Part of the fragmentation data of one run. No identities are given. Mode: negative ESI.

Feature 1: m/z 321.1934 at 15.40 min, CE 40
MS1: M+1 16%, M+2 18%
#M/Z,Intensity [%]
62.0648,3
74.9911,3
76.9703,48
92.0515,4
94.9808,10
150.9896,10
196.8725,3
287.1525,5
302.2986,10
303.1822,46
305.1619,7
321.1927,100

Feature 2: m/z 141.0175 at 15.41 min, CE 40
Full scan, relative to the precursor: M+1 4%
#M/Z,Intensity [%]
52.0753,18
59.0140,100
99.9262,20

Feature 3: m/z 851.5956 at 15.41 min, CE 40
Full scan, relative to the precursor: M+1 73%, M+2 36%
#M/Z,Intensity [%]
107.0356,11
140.9760,10
155.9109,9
164.1482,10
302.2795,22
302.3141,13
363.1523,26
437.1685,22
557.9601,13
591.3415,30
607.3720,100
619.2019,11
792.6226,10
851.5869,73

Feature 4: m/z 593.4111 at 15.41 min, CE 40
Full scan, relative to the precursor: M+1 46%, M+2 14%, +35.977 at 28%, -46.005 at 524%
#M/Z,Intensity [%]
279.2709,26
302.2924,100
347.6662,26
464.9711,28

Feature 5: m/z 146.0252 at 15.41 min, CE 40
#M/Z,Intensity [%]
126.6691,6
146.0253,100

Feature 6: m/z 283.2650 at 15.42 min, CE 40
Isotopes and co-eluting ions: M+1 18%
#M/Z,Intensity [%]
70.8155,1
283.2649,100

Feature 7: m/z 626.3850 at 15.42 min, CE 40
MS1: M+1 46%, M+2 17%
#M/Z,Intensity [%]
59.0141,9
73.9323,2
203.0716,2
210.9560,6
211.9565,6
212.9356,2
302.2752,7
308.2973,3
309.3002,4
345.3202,2
363.1495,23
364.1513,32
365.1296,4
366.1308,7
381.1599,65
382.1617,100
382.2475,2
522.8010,2
565.5375,8
566.5417,7
608.3633,2
610.3473,4
626.3854,30

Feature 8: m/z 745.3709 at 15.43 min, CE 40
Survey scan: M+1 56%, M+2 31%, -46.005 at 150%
#M/Z,Intensity [%]
78.0271,23
78.9996,18
281.2505,30
302.2849,20
423.1121,23
453.0652,23
501.0938,75
579.4593,21
685.3517,100

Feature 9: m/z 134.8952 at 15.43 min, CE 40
#M/Z,Intensity [%]
93.0352,1
99.9262,6
120.9774,2
128.1438,1
134.8951,100

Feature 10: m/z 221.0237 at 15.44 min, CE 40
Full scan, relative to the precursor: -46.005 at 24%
#M/Z,Intensity [%]
89.0025,10
166.9512,4
221.0238,100

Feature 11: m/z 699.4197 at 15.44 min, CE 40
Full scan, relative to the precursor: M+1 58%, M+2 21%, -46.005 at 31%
#M/Z,Intensity [%]
50.0593,32
59.0139,29
86.0888,29
88.0323,29
395.1749,100
423.1159,49
455.1394,87
539.0831,38
639.3973,96

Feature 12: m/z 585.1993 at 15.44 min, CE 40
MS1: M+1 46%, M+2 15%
#M/Z,Intensity [%]
53.4139,8
69.4913,8
78.5098,9
80.2055,8
97.1228,9
99.9261,57
114.1814,9
196.6387,8
200.8599,100

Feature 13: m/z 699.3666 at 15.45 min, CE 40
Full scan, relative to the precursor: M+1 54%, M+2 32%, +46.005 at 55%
#M/Z,Intensity [%]
185.1735,6
281.2486,8
302.2776,11
363.1488,8
395.1750,32
423.1168,13
455.1417,25
634.9157,7
639.3903,15
699.3647,100

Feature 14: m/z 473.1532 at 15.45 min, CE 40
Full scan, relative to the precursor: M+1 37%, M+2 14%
#M/Z,Intensity [%]
191.1256,5
228.9305,21
270.9236,8
283.2651,7
284.9400,5
302.2972,10
324.0054,6
399.1025,5
423.1184,16
425.0980,9
455.1422,12
457.1232,8
459.1381,9
473.1532,100

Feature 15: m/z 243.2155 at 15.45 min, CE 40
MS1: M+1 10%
#M/Z,Intensity [%]
141.9288,10
142.9260,28
159.9489,6
227.1842,8
243.2160,100

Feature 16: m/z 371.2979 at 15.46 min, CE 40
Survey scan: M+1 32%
#M/Z,Intensity [%]
103.9668,31
224.8319,24
237.9151,27
287.0526,30
302.3023,100
337.7941,30

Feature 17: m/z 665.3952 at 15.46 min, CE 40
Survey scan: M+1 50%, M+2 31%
#M/Z,Intensity [%]
73.0741,31
108.0102,31
302.2767,100
302.3188,47
391.0804,31
651.3782,47
665.3868,85

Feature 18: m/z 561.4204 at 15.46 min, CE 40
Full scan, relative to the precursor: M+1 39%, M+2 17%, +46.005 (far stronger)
#M/Z,Intensity [%]
57.9010,9
124.1152,10
220.0802,8
243.2153,12
512.7145,11
561.4231,100

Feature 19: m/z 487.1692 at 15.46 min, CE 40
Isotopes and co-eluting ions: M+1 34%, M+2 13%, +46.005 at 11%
#M/Z,Intensity [%]
62.9099,5
70.0318,6
150.1385,5
228.9291,8
242.9444,13
269.1688,6
284.9381,13
302.2856,25
423.1144,9
455.1420,14
469.1562,8
473.1512,12
487.1683,100

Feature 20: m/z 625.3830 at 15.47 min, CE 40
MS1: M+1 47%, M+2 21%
#M/Z,Intensity [%]
59.0140,5
210.9568,7
363.1497,36
365.1294,7
381.1601,100
564.5410,3
565.5401,5
609.3537,2
625.3822,21

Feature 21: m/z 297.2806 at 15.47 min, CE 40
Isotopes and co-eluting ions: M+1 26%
#M/Z,Intensity [%]
121.8842,5
297.2794,100

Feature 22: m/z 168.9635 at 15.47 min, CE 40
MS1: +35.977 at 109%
#M/Z,Intensity [%]
83.9939,8
94.0693,10
154.9479,93
168.9634,100

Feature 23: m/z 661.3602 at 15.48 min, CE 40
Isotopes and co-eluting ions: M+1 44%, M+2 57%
#M/Z,Intensity [%]
54.2353,23
76.5784,24
89.4678,24
125.5674,26
174.2387,24
249.3314,31
250.5920,29
302.2789,100
368.1402,27

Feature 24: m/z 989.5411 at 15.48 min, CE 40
#M/Z,Intensity [%]
88.0460,6
179.8680,7
230.1542,7
338.1619,7
501.0940,100
727.3072,22
745.3112,34
860.4241,9

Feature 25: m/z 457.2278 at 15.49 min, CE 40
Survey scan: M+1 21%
#M/Z,Intensity [%]
59.0141,41
92.8766,9
115.9211,100
193.8103,9
202.9870,9
454.0503,11

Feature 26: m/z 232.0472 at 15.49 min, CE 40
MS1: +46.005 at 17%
#M/Z,Intensity [%]
59.0140,100
142.9261,17
204.1726,15
232.0469,81

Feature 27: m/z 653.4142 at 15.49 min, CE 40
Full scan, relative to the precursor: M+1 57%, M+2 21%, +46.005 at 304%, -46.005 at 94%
#M/Z,Intensity [%]
88.9350,16
274.2085,16
275.3052,15
409.1913,100
411.8935,15
510.2796,15
653.4066,52

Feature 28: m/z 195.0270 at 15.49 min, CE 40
#M/Z,Intensity [%]
59.0140,45
131.0149,57
132.0134,53
163.0246,100
181.0345,33

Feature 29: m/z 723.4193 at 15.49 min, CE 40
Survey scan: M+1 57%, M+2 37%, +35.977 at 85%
#M/Z,Intensity [%]
50.8946,14
113.0920,18
254.1119,18
282.7363,16
381.0865,18
429.0573,15
479.1950,100

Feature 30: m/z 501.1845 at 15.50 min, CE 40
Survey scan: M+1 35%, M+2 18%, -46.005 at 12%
#M/Z,Intensity [%]
146.0531,24
186.1037,26
239.1115,24
302.2957,93
415.2060,27
501.1825,100

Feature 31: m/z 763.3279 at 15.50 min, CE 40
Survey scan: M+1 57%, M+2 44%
#M/Z,Intensity [%]
64.0376,11
73.0788,13
119.1359,10
129.9165,13
238.7320,13
252.9791,12
274.8822,100
298.9178,12
501.0902,37
519.1012,19

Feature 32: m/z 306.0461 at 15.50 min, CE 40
#M/Z,Intensity [%]
57.9940,42
122.9951,45
174.0249,73
206.8425,45
288.0368,100
295.8960,51

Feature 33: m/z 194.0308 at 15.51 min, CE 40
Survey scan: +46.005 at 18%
#M/Z,Intensity [%]
59.0141,83
61.6956,63
80.5392,60
89.4632,56
128.2010,53
130.0181,100
175.1633,53

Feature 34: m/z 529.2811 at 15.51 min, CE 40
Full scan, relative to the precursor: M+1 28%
#M/Z,Intensity [%]
115.9213,33
116.9291,63
150.8577,34
178.9897,36
302.3013,52
330.0149,30
529.2806,100

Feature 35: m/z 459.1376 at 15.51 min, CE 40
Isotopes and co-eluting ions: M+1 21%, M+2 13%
#M/Z,Intensity [%]
214.9144,17
423.1146,20
441.1284,21
459.1353,100

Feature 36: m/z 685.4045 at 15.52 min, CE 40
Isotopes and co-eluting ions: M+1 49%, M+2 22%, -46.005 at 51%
#M/Z,Intensity [%]
56.9409,2
210.9564,6
302.3010,4
326.9809,3
363.1499,38
365.1291,10
381.1602,100
381.2164,4
423.1174,6
441.1270,7
443.7370,3
459.1337,4
625.3831,60

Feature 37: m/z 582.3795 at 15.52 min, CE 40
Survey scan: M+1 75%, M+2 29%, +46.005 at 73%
#M/Z,Intensity [%]
61.9131,30
139.1390,24
283.2663,64
302.2937,100
325.2565,36
508.3394,45

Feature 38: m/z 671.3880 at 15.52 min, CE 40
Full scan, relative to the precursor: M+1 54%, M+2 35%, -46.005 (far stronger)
#M/Z,Intensity [%]
302.2870,100
381.1601,58
429.1271,22
535.1620,26
625.3857,40

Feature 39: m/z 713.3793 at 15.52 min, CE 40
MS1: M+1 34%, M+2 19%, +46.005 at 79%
#M/Z,Intensity [%]
104.1287,31
157.0328,30
208.0687,33
302.2932,100
448.7087,27
488.8994,36
531.5881,29
713.3765,84

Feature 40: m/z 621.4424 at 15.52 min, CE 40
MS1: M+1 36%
#M/Z,Intensity [%]
59.0142,100
237.9170,66
302.3067,56
590.3341,61

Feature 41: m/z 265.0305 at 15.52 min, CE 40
#M/Z,Intensity [%]
52.9475,15
59.0137,22
96.9602,39
133.0098,100
172.9599,25
190.9653,18
201.0786,18
217.7955,18
221.0218,18
236.1694,20
265.0310,24

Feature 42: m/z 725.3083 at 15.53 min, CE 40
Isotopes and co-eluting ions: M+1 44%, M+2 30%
#M/Z,Intensity [%]
104.8649,57
171.1991,62
263.8675,65
307.8809,64
440.4057,67
481.1938,100
632.1594,61
725.3009,95

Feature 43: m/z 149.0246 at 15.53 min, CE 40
#M/Z,Intensity [%]
52.5391,83
80.6430,93
90.1975,93
99.7531,100
127.1590,81

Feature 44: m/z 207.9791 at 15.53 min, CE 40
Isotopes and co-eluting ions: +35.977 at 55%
#M/Z,Intensity [%]
59.0140,100
131.0149,9
177.9691,13
178.9116,28

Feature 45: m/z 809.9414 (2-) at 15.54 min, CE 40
#M/Z,Intensity [%]
133.8978,56
152.9963,98
168.1249,45
255.2336,79
281.2500,70
283.2650,100
338.7607,62
453.1387,51

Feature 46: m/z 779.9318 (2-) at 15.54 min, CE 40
#M/Z,Intensity [%]
129.5789,44
156.6919,47
255.2341,83
283.2660,87
290.0884,59
290.8950,100
387.8600,48
613.9618,52
779.9251,84
835.2734,95
1249.4276,49

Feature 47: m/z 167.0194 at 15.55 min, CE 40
#M/Z,Intensity [%]
71.9070,20
134.9932,34
147.0255,100
153.0037,39

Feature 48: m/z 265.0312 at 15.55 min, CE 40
#M/Z,Intensity [%]
59.0142,20
81.8868,17
96.9607,29
131.0144,20
133.0096,100
212.7896,16
221.0234,22
249.0970,20
257.0755,16
265.0325,29

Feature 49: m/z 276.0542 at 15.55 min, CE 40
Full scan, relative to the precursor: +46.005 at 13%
#M/Z,Intensity [%]
130.0173,91
131.0139,100
145.0305,52
276.0536,40

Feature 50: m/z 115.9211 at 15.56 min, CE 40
#M/Z,Intensity [%]
99.9261,40
100.9262,1
115.9210,100

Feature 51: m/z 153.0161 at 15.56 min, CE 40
#M/Z,Intensity [%]
50.0136,3
78.9593,5
133.0098,100
134.0088,4
153.0169,18

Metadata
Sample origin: Mus musculus
Mass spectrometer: Thermo Q Exactive HF hybrid Orbitrap
Genotype: wild type
Strain: C57 (wild-type control for Shank3b)
Material: anterior cingulate cortex
Sample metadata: sample source: Anterior Cingulate Cortex; treatment: WT; chromatography: Reversed phase; Thermo Hypersil GOLD aQ (100 x 2.1mm,1.9um)
Project: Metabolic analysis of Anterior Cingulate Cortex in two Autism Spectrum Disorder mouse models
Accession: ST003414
